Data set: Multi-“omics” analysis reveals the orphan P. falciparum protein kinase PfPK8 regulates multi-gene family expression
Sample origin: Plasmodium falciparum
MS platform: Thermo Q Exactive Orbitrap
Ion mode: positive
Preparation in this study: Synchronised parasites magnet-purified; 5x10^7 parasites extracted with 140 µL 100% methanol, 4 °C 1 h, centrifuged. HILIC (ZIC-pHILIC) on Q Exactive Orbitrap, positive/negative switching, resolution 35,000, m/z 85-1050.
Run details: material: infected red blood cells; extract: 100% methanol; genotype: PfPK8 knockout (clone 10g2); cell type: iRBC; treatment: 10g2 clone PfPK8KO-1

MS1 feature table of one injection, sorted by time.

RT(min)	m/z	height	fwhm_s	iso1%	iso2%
14.13	214.119	3.5e5	10	-	-
14.13	242.630	2.7e5	5	-	-
14.13	425.167	2.3e5	11	-	-
14.13	314.159	1.2e5	7	-	-
14.15	231.140	8.9e5	12	28	-
14.15	922.257	5.1e5	12	54	-
14.15	250.119	4.0e5	20	-	-
14.15	339.252	2.5e5	8	-	-
14.15	761.587	2.2e5	12	-	-
14.15	171.101	2.1e5	9	-	-
14.15	364.719	1.5e5	8	-	-
14.15	173.043	1.3e5	7	-	-
14.15	947.230	1.3e5	6	-	-
14.15	457.212	1.2e5	9	-	-
14.16	220.100	2.5e5	11	-	-
14.16	200.068	2.4e5	7	-	-
14.16	133.086	2.4e5	6	-	-
14.16	365.112	2.0e5	8	-	-
14.16	213.090	1.7e5	8	-	-
14.18	308.159	6.9e5	11	-	-
14.18	304.114	5.6e5	10	-	-
14.18	224.128	3.7e5	15	-	-
14.18	520.177	3.3e5	5	-	-
14.18	309.057	3.2e5	6	-	-
14.18	993.179	2.7e5	26	-	-
14.18	215.619	2.5e5	4	-	-
14.18	351.250	2.2e5	5	-	-
14.18	167.034	2.2e5	10	-	-
14.18	97.029	2.2e5	3	-	-
14.18	348.758	2.1e5	8	-	-
14.20	505.262	4.6e5	13	-	-
14.20	340.314	2.6e5	5	-	-
14.20	212.074	2.5e5	7	-	-
14.21	266.142	3.1e5	12	-	-
14.21	875.700	2.7e5	9	103	-
14.21	127.039	2.3e5	7	-	-
14.21	162.076	2.0e5	8	-	-
14.21	258.181	2.0e5	16	-	-
14.23	637.156	5.9e5	17	41	-
14.23	145.049	5.5e5	12	-	-
